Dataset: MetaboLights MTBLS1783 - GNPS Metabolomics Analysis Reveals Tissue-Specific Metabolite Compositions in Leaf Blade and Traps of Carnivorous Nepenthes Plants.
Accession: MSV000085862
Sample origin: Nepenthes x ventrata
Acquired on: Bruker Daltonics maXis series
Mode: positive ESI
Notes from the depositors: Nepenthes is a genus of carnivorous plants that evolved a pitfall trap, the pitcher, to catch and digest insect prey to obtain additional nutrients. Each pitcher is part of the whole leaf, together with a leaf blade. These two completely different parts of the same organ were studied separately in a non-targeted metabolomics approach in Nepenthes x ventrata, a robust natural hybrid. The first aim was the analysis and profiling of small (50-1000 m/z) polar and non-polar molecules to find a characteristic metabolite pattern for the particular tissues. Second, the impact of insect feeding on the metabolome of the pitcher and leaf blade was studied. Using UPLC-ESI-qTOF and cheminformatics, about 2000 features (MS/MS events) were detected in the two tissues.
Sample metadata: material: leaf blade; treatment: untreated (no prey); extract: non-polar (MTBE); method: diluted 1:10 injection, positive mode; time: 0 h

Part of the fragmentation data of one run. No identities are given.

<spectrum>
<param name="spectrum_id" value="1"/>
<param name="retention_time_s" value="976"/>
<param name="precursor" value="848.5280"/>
<mz>848.5361 781.5756 780.5569 779.7183 722.4846 721.4758 599.4907 598.5580 598.4938 597.4855 577.5023 576.5100 575.5028 573.0450 487.2758 479.3441 478.3199 394.8479 353.8471 314.2821 275.9617 274.9020 146.9811 109.1013 90.9453 86.0951 85.0999 59.0616</mz>
<intensity>34 20 44 9 21 38 15 7 25 47 9 13 25 8 9 8 8 10 8 10 10 9 100 9 9 40 11 14</intensity>
</spectrum>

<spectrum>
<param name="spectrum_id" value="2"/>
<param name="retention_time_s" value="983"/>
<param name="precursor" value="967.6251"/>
<mz>967.6283 829.2607 805.5958 795.5197 693.0805 687.4058 684.3760 683.3612 641.3885 607.5693 359.2240 200.9767 151.1150</mz>
<intensity>100 7 6 5 5 6 7 9 5 6 7 9 8</intensity>
</spectrum>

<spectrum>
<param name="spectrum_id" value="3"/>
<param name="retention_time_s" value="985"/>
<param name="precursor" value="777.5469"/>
<mz>777.5480 775.5381 721.5570 639.0687 597.4807 575.5070 565.4088 524.3058 523.2981 522.3111 521.3085 499.3195 497.3069 445.3438 389.0728 360.8612 338.2733 337.2705 327.2305 263.2324 241.0628 230.1275 203.1033 146.9811 139.1117 133.0999 127.1134 91.0376</mz>
<intensity>100 5 5 8 6 5 6 5 6 9 35 6 22 8 5 8 20 6 6 7 7 7 7 21 7 6 9 13</intensity>
</spectrum>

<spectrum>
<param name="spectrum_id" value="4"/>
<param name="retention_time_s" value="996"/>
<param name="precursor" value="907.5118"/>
<mz>907.5217 632.1127 631.2284 630.2285 629.2897 629.2217 628.2617 628.2141 602.2313 600.4142 600.2092 599.1971 598.2115 598.1862 597.2051 596.1862 572.2203 571.4667 571.2074 570.2049 569.8246 569.2629 569.2029 542.2130 541.1961 540.8869 303.1047 113.1305</mz>
<intensity>16 4 6 13 3 15 4 27 6 3 3 9 6 5 8 3 4 5 16 42 6 5 100 7 4 4 4 3</intensity>
</spectrum>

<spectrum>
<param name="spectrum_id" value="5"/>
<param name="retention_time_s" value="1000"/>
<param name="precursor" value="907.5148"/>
<mz>907.5221 631.2276 630.2226 629.2230 628.3192 628.2192 615.2181 603.2397 601.2283 599.2000 598.2007 597.1995 596.1854 572.2000 571.2026 570.2067 570.1119 569.2023 557.2678 553.2092 541.2086 539.2318 497.1665 496.1750 147.0040 111.1171 97.1042 57.0709</mz>
<intensity>33 31 34 66 6 24 5 5 11 9 23 25 5 12 26 70 6 100 6 12 11 5 5 6 6 8 5 5</intensity>
</spectrum>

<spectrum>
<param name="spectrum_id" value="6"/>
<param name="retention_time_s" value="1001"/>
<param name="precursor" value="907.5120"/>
<mz>907.5230 847.4977 631.2309 630.2303 629.2269 628.2213 602.2379 600.2281 599.2109 598.2013 597.3358 597.2009 596.1921 572.2034 571.2092 571.1166 570.2054 570.0746 569.2881 569.2076 569.1525 555.1870 541.2198 498.1681 487.9514 277.1415 111.1185 95.0847</mz>
<intensity>44 6 21 20 36 40 8 12 9 15 6 30 7 13 25 6 53 5 7 100 7 5 14 5 5 8 8 6</intensity>
</spectrum>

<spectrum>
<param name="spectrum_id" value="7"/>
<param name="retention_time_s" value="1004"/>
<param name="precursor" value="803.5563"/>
<mz>801.1353 624.5187 614.5433 601.5273 601.1527 527.3491 526.3535 525.3392 521.2964 520.2933 519.2910 503.3425 490.8992 438.9881 341.3117 339.2816 336.2578 298.2743 280.2624 243.0866 240.9717 226.9460 203.0448 184.0738 131.0826 121.1040 81.0680 79.0525</mz>
<intensity>24 15 23 16 19 20 26 96 21 90 100 14 15 20 26 15 20 16 16 28 23 23 22 23 13 28 21 25</intensity>
</spectrum>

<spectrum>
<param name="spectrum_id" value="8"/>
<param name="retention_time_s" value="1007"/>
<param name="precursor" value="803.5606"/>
<mz>803.5692 747.5123 732.4789 728.7623 640.6333 624.5001 526.3491 525.3379 520.3285 520.2954 519.3630 519.2825 409.9022 335.2533 314.1109 276.8697 127.0415 97.0252 91.0366</mz>
<intensity>100 4 6 5 4 6 11 13 4 9 5 12 3 4 5 4 4 6 6</intensity>
</spectrum>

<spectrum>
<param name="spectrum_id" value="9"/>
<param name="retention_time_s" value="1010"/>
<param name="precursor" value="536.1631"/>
<mz>519.2280 517.4736 506.1088 505.1105 504.1066 503.1063 415.0326 341.0169 327.9698 326.9667 301.0562 299.0617 283.0540 282.0535 281.0521 265.0200 225.0414 207.0355 167.0521 164.9183 163.1225 150.0418 149.0449 148.0631 147.0642 91.0559 73.0563 73.0456</mz>
<intensity>11 9 16 12 17 28 28 15 14 18 12 43 16 12 100 13 10 16 18 13 10 17 28 10 21 13 10 49</intensity>
</spectrum>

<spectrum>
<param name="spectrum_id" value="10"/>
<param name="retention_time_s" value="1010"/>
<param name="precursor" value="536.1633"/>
<mz>536.1685 521.1369 505.1068 504.1102 503.1039 415.0339 412.0446 345.9829 344.9750 326.9663 300.0611 299.0587 283.0446 282.0511 281.0510 265.0168 223.0616 221.0867 207.0305 165.0767 150.0467 150.0215 149.0447 148.0626 147.0651 91.0586 73.0464 57.0296</mz>
<intensity>23 10 19 15 18 14 12 13 11 14 27 60 11 25 100 17 12 14 16 10 13 14 46 12 32 15 59 16</intensity>
</spectrum>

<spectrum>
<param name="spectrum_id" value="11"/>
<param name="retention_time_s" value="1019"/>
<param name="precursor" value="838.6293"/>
<mz>838.6359 835.0699 804.5862 739.6287 704.8713 701.9623 658.5729 599.4913 501.3259 419.2177 380.2390 366.1994 359.8798 356.1465 243.1409 234.8951 207.0659 175.1513 163.1129 151.0426</mz>
<intensity>100 6 5 6 7 5 7 8 6 7 6 6 10 8 7 8 9 8 12 12</intensity>
</spectrum>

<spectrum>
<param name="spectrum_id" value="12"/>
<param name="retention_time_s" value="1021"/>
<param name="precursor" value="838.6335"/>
<mz>838.6373 827.7166 811.6530 770.9724 717.3542 676.5793 658.5791 645.3101 509.1069 426.8726 381.1492 373.8385 180.1058 176.1149 164.1509</mz>
<intensity>100 4 4 4 5 7 6 3 5 7 6 5 10 7 6</intensity>
</spectrum>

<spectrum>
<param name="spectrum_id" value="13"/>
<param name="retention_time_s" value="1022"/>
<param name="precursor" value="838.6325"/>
<mz>838.6386 836.6436 804.3442 777.1758 547.2281 537.7746 512.9344 500.3235 443.8119 430.9162 233.1566 155.1024 81.0718</mz>
<intensity>100 2 4 3 7 5 4 4 4 4 5 6 6</intensity>
</spectrum>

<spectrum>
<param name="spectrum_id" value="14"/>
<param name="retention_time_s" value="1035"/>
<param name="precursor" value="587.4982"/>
<mz>585.4489 512.3888 416.3646 415.3561 313.2526 233.1664 215.1461 206.1548 206.1283 205.1230 193.1158 192.1108 191.1057 190.0958 178.0930 177.1331 177.0920 175.1116 173.1485 170.0509 158.9641 152.0774 151.0755 136.0826 123.1086 123.0789 111.1184 96.0895</mz>
<intensity>9 5 6 17 4 4 4 5 7 19 7 10 52 5 4 8 12 5 4 8 6 9 100 4 4 4 5 6</intensity>
</spectrum>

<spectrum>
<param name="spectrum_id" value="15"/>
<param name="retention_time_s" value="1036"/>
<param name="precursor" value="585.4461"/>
<mz>585.4435 583.4303 448.1826 418.2673 415.3589 365.3044 339.1756 334.2845 310.9719 294.2191 283.2907 276.2708 215.1778 208.0088 206.1274 205.1233 191.1077 191.0625 189.1266 184.0278 179.1774 177.0881 175.1106 152.0778 151.0765 91.9836 90.9768 89.0588</mz>
<intensity>42 7 6 6 11 8 8 10 7 7 8 6 5 11 8 14 67 8 7 6 9 18 14 9 100 11 10 8</intensity>
</spectrum>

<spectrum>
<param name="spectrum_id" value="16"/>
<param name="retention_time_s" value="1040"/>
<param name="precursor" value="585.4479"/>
<mz>585.4487 567.4629 554.4603 552.4489 533.3649 511.3881 501.3587 457.0629 439.3282 415.3552 348.2919 291.2640 275.2018 268.3028 261.1454 244.9144 243.1360 241.1560 205.1247 191.1066 177.0921 165.0453 152.0765 151.0764 144.0874 95.0472 59.0585 59.0302</mz>
<intensity>75 10 8 16 7 10 10 12 9 20 8 8 7 8 23 14 7 16 25 22 11 11 9 100 8 9 10 10</intensity>
</spectrum>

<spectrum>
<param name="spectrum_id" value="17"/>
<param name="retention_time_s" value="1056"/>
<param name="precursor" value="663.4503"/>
<mz>663.4572 628.3264 609.4177 608.3928 607.3969 606.4018 576.8124 553.3414 551.3268 547.3654 497.2761 496.2753 495.2651 441.2162 440.2067 439.2026 438.8115 431.7899 383.1698 383.1340 363.1679 327.0786 307.1078 242.9269 195.1959 148.1172 123.0104 57.0698</mz>
<intensity>100 8 8 15 25 7 7 10 31 5 10 59 94 7 11 91 15 8 13 28 20 21 10 10 7 12 10 28</intensity>
</spectrum>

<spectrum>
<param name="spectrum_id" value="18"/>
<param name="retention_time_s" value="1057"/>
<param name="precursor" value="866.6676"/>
<mz>866.6752 785.4163 633.1161 611.3204 575.6755 537.4458 515.1715 430.9166 422.9605 412.1400 133.0836 95.0839 59.0613</mz>
<intensity>100 8 6 5 4 4 6 10 4 5 4 4 9</intensity>
</spectrum>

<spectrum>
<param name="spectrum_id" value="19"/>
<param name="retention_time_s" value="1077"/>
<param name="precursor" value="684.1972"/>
<mz>431.0883 430.0873 429.0871 400.9785 359.0314 357.0695 355.0680 343.0197 342.0173 341.0186 285.0085 281.0510 267.9966 262.2707 239.0946 225.0408 223.0580 221.0835 207.0303 167.0558 165.0924 149.0443 148.0656 147.0646 111.1322 91.0553 81.0692 74.0515</mz>
<intensity>43 18 54 24 33 19 52 21 38 100 27 35 31 17 22 84 21 85 25 59 19 37 29 37 19 28 17 39</intensity>
</spectrum>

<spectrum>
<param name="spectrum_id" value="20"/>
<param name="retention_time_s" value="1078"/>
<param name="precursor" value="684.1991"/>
<mz>684.2079 431.0848 430.0884 429.0907 418.9986 401.9877 359.0274 356.0695 355.0744 342.0183 341.0182 299.0579 285.0078 281.0501 266.9959 239.0990 225.0434 222.0872 221.0838 208.0380 207.0307 167.0538 150.0432 149.0437 147.0655 91.0573 83.0876 73.0464</mz>
<intensity>50 24 24 29 11 10 48 16 25 29 66 18 23 27 27 14 22 15 36 13 34 14 11 36 27 18 11 100</intensity>
</spectrum>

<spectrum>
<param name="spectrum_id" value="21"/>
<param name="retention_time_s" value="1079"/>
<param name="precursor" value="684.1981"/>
<mz>430.0960 429.0890 418.9958 400.9871 360.0270 359.0272 356.0706 355.0714 342.0262 341.0166 299.0614 285.0088 282.0474 281.0530 267.9980 267.0000 240.0948 239.0961 225.0427 223.0625 221.0860 207.0318 149.0445 148.0645 147.0671 91.0564 74.0502 73.0464</mz>
<intensity>13 100 15 25 24 56 27 48 17 35 26 19 11 12 13 47 16 34 22 16 46 38 14 18 36 44 13 49</intensity>
</spectrum>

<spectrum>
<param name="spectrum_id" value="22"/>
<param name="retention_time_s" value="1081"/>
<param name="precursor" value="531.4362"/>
<mz>268.3055 263.1675 253.2811 246.1820 237.1193 226.9486 196.0655 195.0646 188.1431 179.0575 178.0566 177.0550 162.0330 161.0945 154.1414 151.0726 149.0621 145.0280 124.1182 121.1006 106.9607 89.0586 87.0443 83.0845 80.9486 71.0888 71.0514 69.0678</mz>
<intensity>7 5 5 5 6 7 5 61 5 6 20 100 5 8 7 10 7 10 5 4 9 7 4 6 5 7 8 6</intensity>
</spectrum>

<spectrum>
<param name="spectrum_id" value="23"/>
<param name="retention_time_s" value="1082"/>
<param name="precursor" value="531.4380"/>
<mz>529.4357 513.7739 483.8432 436.3351 282.2849 273.1800 235.1664 225.1197 196.0893 195.0655 191.1060 185.1682 178.0576 177.0544 173.9750 163.1134 163.0365 152.0763 149.0607 145.0273 135.0782 117.0314 111.9501 99.0436 72.0446 71.0865 69.0706 63.0450</mz>
<intensity>4 3 3 3 3 3 4 2 2 33 3 5 14 100 5 4 4 4 4 35 4 4 4 3 4 7 4 4</intensity>
</spectrum>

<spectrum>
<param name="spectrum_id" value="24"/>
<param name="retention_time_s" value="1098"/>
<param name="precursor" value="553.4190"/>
<mz>553.4218 521.2737 433.1833 396.8263 383.1995 352.8736 348.0409 311.2900 284.9670 281.0554 267.1256 260.9037 255.2222 199.1727 119.0870 108.0791 96.0898 96.0785 95.0866 86.0959 45.0327</mz>
<intensity>100 9 6 4 7 7 7 4 9 7 8 5 10 6 6 11 7 7 8 12 12</intensity>
</spectrum>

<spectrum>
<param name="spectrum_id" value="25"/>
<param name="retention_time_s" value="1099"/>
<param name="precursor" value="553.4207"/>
<mz>553.4180 452.1852 446.1468 429.3278 259.2577 206.0432 179.1834 165.1629 163.1472 151.1486 150.1339 123.1174 120.0226 105.0683 71.0838</mz>
<intensity>100 4 3 4 7 5 4 6 8 5 4 7 8 6 8</intensity>
</spectrum>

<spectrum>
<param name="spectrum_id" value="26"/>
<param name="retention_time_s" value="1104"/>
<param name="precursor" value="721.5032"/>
<mz>721.5053 664.4681 594.8421 543.5272 502.8837 465.3693 400.9825 318.9745 298.9646 270.9963 252.8751 216.9289 181.1230 164.0688 90.9862 60.0831 59.0795 59.0605</mz>
<intensity>34 9 5 9 6 10 9 13 12 8 7 8 9 7 8 12 13 100</intensity>
</spectrum>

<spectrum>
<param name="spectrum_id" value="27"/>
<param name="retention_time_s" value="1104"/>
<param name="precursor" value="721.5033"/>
<mz>721.5016 606.9284 597.3241 589.1983 588.8525 572.8684 523.2020 495.2722 450.9232 435.8975 422.3640 295.0200 240.9623 226.9476 189.0154 167.1073 69.0716 60.0657 59.0603 58.9721</mz>
<intensity>10 7 5 5 4 7 6 5 6 4 6 6 5 6 7 7 7 6 100 8</intensity>
</spectrum>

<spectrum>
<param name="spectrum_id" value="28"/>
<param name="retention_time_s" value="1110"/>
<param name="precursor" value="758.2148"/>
<mz>758.2249 505.1091 504.1047 503.1023 430.0916 429.0855 415.0377 359.0291 355.0707 343.0201 342.0221 341.0176 301.0587 300.0680 299.0631 283.0454 282.0524 281.0516 240.0988 239.0969 221.0845 207.0315 184.0704 167.0583 149.0441 147.0646 91.0564 73.0466</mz>
<intensity>69 21 23 39 22 22 25 33 68 15 17 79 28 18 35 15 15 100 22 24 38 24 42 22 51 43 15 69</intensity>
</spectrum>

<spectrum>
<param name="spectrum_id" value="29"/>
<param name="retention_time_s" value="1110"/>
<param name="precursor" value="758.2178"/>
<mz>758.2244 624.8411 505.1724 503.1083 429.0926 416.0383 415.0345 360.0290 359.0313 355.0702 342.0200 341.0186 326.9665 300.0639 299.0603 283.0457 282.0556 281.0509 266.9999 239.0985 225.0477 223.0673 221.0848 207.0328 149.0441 147.0660 74.0475 73.0468</mz>
<intensity>74 13 13 49 26 14 15 15 17 55 16 64 19 28 44 22 21 100 35 19 22 15 52 24 53 57 13 25</intensity>
</spectrum>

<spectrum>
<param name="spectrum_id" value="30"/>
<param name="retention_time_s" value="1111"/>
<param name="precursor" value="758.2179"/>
<mz>758.2236 505.1125 503.1078 432.0847 429.0928 415.0351 361.0307 359.0301 356.0654 342.0222 341.0172 326.9649 324.9879 300.0620 299.0614 285.0088 281.0501 266.9963 239.0943 226.9528 225.0407 221.0850 207.0300 167.0562 150.0481 149.0451 147.0652 73.0470</mz>
<intensity>51 18 43 21 22 27 17 48 29 39 40 23 24 33 78 18 100 19 55 21 33 42 41 46 20 52 66 45</intensity>
</spectrum>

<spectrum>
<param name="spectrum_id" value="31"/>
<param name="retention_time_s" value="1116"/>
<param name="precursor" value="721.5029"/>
<mz>721.5094 676.8812 654.1314 603.1880 497.2729 453.2318 375.1359 288.8891 285.1790 240.9707 230.9381 214.9672 97.1020 60.0824 59.0605</mz>
<intensity>7 5 6 6 5 5 4 6 10 10 4 7 7 10 100</intensity>
</spectrum>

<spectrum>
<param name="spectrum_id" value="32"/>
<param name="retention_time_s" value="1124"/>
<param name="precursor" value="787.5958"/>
<mz>787.6014 784.5646 648.7751 605.7308 581.4218 557.4195 548.2528 497.3235 383.3173 243.1712 240.9689 231.1010 228.1156 184.0729</mz>
<intensity>100 5 6 5 8 7 7 7 5 8 6 9 6 11</intensity>
</spectrum>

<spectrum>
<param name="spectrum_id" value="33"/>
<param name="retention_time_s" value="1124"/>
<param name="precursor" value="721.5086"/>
<mz>719.6043 718.5769 712.1393 576.7144 551.3284 447.8976 407.9626 240.9666 227.9525 227.1946 218.9177 177.1626 119.0074 111.1151 59.0823 59.0607</mz>
<intensity>7 9 7 5 4 6 3 3 5 7 4 6 4 7 11 100</intensity>
</spectrum>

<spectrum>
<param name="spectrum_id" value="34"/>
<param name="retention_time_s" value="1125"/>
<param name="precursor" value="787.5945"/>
<mz>787.6027 731.0823 728.6245 670.6407 665.0995 587.2440 512.9149 488.1948 465.2092 379.0282 377.1884 351.2028 313.2372 280.1975 240.9625 233.0433 172.9821 147.1206 128.9542 123.1144 95.0868 89.0741</mz>
<intensity>100 6 7 9 8 7 9 5 5 6 6 6 6 11 8 9 10 12 10 7 12 11</intensity>
</spectrum>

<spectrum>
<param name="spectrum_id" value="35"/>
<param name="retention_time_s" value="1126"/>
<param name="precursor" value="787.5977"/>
<mz>787.6031 785.6723 721.9431 651.7790 580.8746 490.3990 357.1629 309.2771 249.0504 230.9358 226.9549 172.9771</mz>
<intensity>100 4 3 5 3 4 5 8 5 4 12 3</intensity>
</spectrum>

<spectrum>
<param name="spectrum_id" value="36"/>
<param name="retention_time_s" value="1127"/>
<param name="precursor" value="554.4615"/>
<mz>554.4656 551.4493 455.0409 427.1668 403.1290 352.8958 350.8926 324.1779 321.1543 301.1687 214.9677 213.1152 161.0922 158.9630 151.0753 122.1004 121.0968 80.9488 68.9381</mz>
<intensity>100 14 15 11 14 11 9 9 20 16 16 11 17 13 23 13 14 12 19</intensity>
</spectrum>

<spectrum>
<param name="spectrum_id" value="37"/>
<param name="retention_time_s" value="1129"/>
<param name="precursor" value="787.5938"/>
<mz>787.6033 784.7793 583.4112 582.5158 563.4143 429.3297 420.8870 362.2187 322.0408 311.2946 285.1840 259.1367 251.1809 226.9543 189.0901 184.0726 159.1151 151.0732 123.1161 121.9584 85.1003</mz>
<intensity>100 2 2 2 2 2 3 3 3 2 3 3 2 4 3 2 3 3 4 4 3</intensity>
</spectrum>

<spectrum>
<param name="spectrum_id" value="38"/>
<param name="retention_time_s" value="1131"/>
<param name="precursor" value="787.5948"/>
<mz>787.6027 785.2347 584.3280 583.4855 537.7886 519.8810 446.0027 356.8988 327.2925 321.1927 301.2144 244.1742 211.0949 151.0734 147.0675 109.1030</mz>
<intensity>100 3 3 2 2 2 2 2 3 3 3 2 4 2 2 3</intensity>
</spectrum>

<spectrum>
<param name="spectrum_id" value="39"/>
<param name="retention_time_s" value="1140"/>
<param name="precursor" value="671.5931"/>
<mz>671.5937 416.3676 415.3610 414.8758 397.3447 311.2907 300.9009 295.1963 277.2878 206.1310 205.1208 203.1420 192.1092 191.1053 189.0892 178.0980 173.1347 165.0936 152.0798 151.1200 151.0750 151.0405 145.1205 139.1475 121.1010 115.0738 109.0980 83.0838</mz>
<intensity>10 7 16 3 3 4 4 4 3 3 21 5 16 45 3 4 4 4 10 4 100 4 3 4 4 4 3 9</intensity>
</spectrum>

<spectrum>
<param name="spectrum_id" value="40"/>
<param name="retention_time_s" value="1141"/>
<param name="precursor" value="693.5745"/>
<mz>693.5828 581.4367 547.0388 544.5193 543.4901 514.8365 332.0119 327.1280 308.9594 282.9537 249.1502 230.9428 226.9504 218.9180 176.1552 151.0773 59.0674</mz>
<intensity>100 7 7 6 8 5 10 9 10 8 8 5 7 7 9 10 9</intensity>
</spectrum>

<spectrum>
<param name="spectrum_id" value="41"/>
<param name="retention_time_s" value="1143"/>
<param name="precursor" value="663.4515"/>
<mz>663.4594 661.5364 607.3907 607.2995 554.3281 552.3112 551.3293 497.2750 496.2671 495.2632 441.2061 440.2037 439.2024 434.3731 421.1037 384.1409 383.1365 369.3438 365.1820 331.8616 327.0718 308.1068 220.9281 211.1271 203.1843 158.9648 147.1174 103.0403</mz>
<intensity>62 7 15 4 5 8 17 17 33 100 13 13 81 4 4 5 12 7 4 5 5 8 6 7 6 4 7 8</intensity>
</spectrum>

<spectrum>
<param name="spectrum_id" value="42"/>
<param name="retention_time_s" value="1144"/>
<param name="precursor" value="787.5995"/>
<mz>787.6040 769.7651 717.8865 652.8691 594.6892 582.4053 575.8949 573.1850 530.6097 515.3461 460.9939 446.1834 428.2695 377.3079 344.2690 243.9429 185.0791 184.0708 109.0977</mz>
<intensity>100 2 3 2 3 4 3 4 3 3 4 2 3 3 4 3 4 4 4</intensity>
</spectrum>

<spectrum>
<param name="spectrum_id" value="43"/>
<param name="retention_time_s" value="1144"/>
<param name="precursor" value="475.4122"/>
<mz>459.2852 435.8300 394.2122 277.9599 249.1435 217.1919 208.2075 167.0678 163.1460 163.1134 161.1304 151.0763 149.0904 149.0617 139.1107 137.0952 135.0036 108.0537 107.0486 95.0856 86.0975 71.0831 59.0585</mz>
<intensity>8 9 5 7 9 6 7 12 9 46 8 13 12 27 6 10 8 20 100 9 11 8 9</intensity>
</spectrum>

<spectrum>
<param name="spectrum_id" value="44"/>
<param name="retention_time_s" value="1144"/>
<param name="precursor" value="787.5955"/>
<mz>787.6030 778.4158 742.9301 665.0546 570.8884 546.0270 499.0227 458.8917 455.8289 442.8264 378.2138 284.0559 254.9428 240.9693 226.9525 90.9777 74.1092</mz>
<intensity>100 5 3 5 4 4 5 5 3 5 4 3 4 5 6 5 5</intensity>
</spectrum>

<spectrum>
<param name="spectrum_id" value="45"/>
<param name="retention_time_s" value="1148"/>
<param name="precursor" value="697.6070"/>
<mz>697.6093 695.5778 455.3521 416.3630 415.3552 400.3730 283.2634 279.3058 265.2480 239.2425 206.1258 205.1223 198.1356 192.1101 191.1075 190.0976 177.0910 152.1528 152.0810 151.1107 151.0754 149.0978 141.1658 137.1308 135.0764 123.0819 110.1045 109.1000</mz>
<intensity>5 4 7 8 10 3 7 4 6 4 5 14 3 15 45 5 14 3 6 4 100 5 4 4 3 4 4 4</intensity>
</spectrum>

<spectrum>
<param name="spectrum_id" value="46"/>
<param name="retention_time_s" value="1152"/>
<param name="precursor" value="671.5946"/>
<mz>654.6148 510.4624 465.2569 417.3628 416.3513 415.3555 414.3405 384.3488 368.9254 206.1242 205.1226 192.1089 191.1097 178.0916 177.0948 173.0940 152.0772 151.8949 151.0743 150.9237 123.0812 101.0543 85.1025 73.8949 60.0583</mz>
<intensity>6 3 8 3 11 5 6 4 4 15 8 19 26 6 4 7 12 3 100 4 12 6 9 9 5</intensity>
</spectrum>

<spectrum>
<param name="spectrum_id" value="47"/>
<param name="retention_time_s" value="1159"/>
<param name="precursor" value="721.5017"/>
<mz>430.9085 417.0390 381.0043 327.0689 238.9066 175.1529 129.0509 60.0816 59.0614</mz>
<intensity>8 5 6 5 5 5 4 10 100</intensity>
</spectrum>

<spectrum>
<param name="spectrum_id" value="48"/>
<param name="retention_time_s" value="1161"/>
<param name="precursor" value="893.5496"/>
<mz>893.5586 656.2742 617.2564 616.3774 616.3453 616.2764 615.3356 615.2538 614.2429 612.2348 584.2373 583.2458 541.2419 540.3672 540.2485 539.5862 539.3693 539.2450 539.1663 538.2307 528.2006 510.2007 454.9771 316.2218 297.1989 226.9442 163.1100 59.0588</mz>
<intensity>12 2 3 3 2 2 2 18 4 2 5 5 8 2 39 3 3 100 3 3 3 3 3 4 3 3 2 3</intensity>
</spectrum>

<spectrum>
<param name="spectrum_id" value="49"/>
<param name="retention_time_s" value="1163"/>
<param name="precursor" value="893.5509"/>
<mz>893.5586 811.8430 616.2682 615.2584 614.2510 585.2292 584.2251 570.2432 565.3043 555.2417 541.2490 540.2452 539.3447 539.2451 538.8000 538.2213 538.1586 538.0618 537.2142 520.2280 511.0876 382.8848 264.9580 230.8959 149.1294 57.0686</mz>
<intensity>50 4 13 15 5 4 4 5 6 5 9 27 8 100 4 4 6 4 4 9 6 7 5 6 5 8</intensity>
</spectrum>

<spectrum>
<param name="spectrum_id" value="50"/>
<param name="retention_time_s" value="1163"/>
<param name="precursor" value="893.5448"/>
<mz>893.5481 688.5922 616.2687 615.2596 614.2712 601.5089 583.2052 542.2368 541.2375 541.2188 540.9180 540.2410 539.3242 539.2382 538.2401 536.3824 527.1953 521.1199 502.8584 445.1912 417.2629 362.9212 326.8979 286.9073 270.9707 240.9637 217.0770 151.0794</mz>
<intensity>13 4 7 13 4 3 5 4 5 4 3 40 4 100 4 3 3 5 3 4 3 3 5 3 4 3 3 5</intensity>
</spectrum>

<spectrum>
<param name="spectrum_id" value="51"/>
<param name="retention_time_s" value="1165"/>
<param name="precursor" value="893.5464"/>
<mz>893.5582 758.7076 755.7924 617.2501 616.2572 615.5121 615.2529 614.2707 584.2303 583.4737 583.2689 541.2526 540.5134 540.2444 539.2412 538.2296 537.2338 486.3097 467.1915 406.9479 353.1304 239.1868 228.9536 195.1003 90.9773</mz>
<intensity>15 5 5 4 14 6 12 4 9 4 10 15 5 35 100 5 6 6 5 5 7 8 7 10 6</intensity>
</spectrum>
